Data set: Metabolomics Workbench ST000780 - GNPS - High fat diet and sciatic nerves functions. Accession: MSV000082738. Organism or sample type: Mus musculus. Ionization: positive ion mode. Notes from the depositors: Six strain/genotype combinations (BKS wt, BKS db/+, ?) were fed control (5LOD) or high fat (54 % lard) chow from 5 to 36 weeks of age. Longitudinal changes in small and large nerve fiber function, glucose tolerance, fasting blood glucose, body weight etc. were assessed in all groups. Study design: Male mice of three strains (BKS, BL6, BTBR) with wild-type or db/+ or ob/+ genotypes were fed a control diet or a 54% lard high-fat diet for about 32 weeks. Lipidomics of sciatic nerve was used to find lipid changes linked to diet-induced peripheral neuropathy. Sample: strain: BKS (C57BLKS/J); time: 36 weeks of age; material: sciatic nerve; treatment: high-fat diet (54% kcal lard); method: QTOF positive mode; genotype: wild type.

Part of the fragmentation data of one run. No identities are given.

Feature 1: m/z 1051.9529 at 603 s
1033.9152	100
625.6306	42
624.6277	26
607.6190	16
651.6436	13
633.6356	13
606.6158	11
632.6331	7
650.6401	6
264.2694	6
605.6051	5
653.6568	4
604.5956	3
265.2724	3

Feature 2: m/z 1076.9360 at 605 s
1058.9275	100
1076.9341	64
630.6188	17
612.6077	8
264.2697	7
632.6313	7
650.6448	6
648.6277	3
631.6219	3
614.6225	3

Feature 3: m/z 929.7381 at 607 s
929.7415	100
771.6057	26
742.6080	14
883.7336	13
787.6061	12
658.5112	10
727.5764	5
743.6112	5
741.5956	5
871.6989	4
770.6113	3
461.3565	2
487.3751	2
599.5018	2

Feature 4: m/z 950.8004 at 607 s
950.7941	100
493.3867	23
603.5318	19
509.3813	11
774.6588	5
619.5280	5
763.6586	5
491.3696	4
465.3896	4
679.5721	3
463.3767	3
773.6260	3
601.5162	2
792.6630	2

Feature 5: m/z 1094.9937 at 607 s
1076.9276	100
1059.9308	39
1077.9403	25
668.6517	23
650.6382	12
900.7358	9
631.6184	8
632.6226	7
648.6253	7
649.6303	5
427.3044	5
630.6154	5
666.6342	4
264.2686	3

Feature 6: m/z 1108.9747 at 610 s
1108.9731	100
1090.9435	26
1032.9102	21
1098.9165	5
632.6328	4
1050.9205	4
646.6370	2
663.6520	1
664.6541	1
614.6226	1
264.2704	1
645.6327	1
682.6649	1
1091.9545	1

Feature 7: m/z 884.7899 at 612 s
587.5020	100
599.5018	69
867.7381	50
585.4868	25
589.5181	22
601.5179	12
597.4897	7
184.0736	6
580.8277	6
849.7300	4
851.7078	3
612.8825	3
263.2382	3
581.8327	3

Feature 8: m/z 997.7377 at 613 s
195.0363	100
997.7350	86
116.9688	5
937.7301	3

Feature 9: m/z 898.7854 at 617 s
601.5123	100
881.7516	90
599.4974	77
898.7768	62
603.5264	25
863.7452	14
263.2371	11
339.2893	8
895.8997	8
603.1233	7
337.2739	7
265.2532	5
261.2214	5
602.9173	4

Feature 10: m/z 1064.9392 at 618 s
1046.9254	100
1064.9360	53
870.6904	16
618.6174	7
646.6498	5
264.2691	5
632.6342	3
600.6030	2
628.6326	2

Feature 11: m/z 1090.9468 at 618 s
1072.9438	100
1090.9467	68
646.6464	13
628.6346	5
264.2682	4
664.6586	2

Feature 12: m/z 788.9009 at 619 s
788.8918	100
184.0742	18
603.5347	1
786.3628	1
185.0772	1
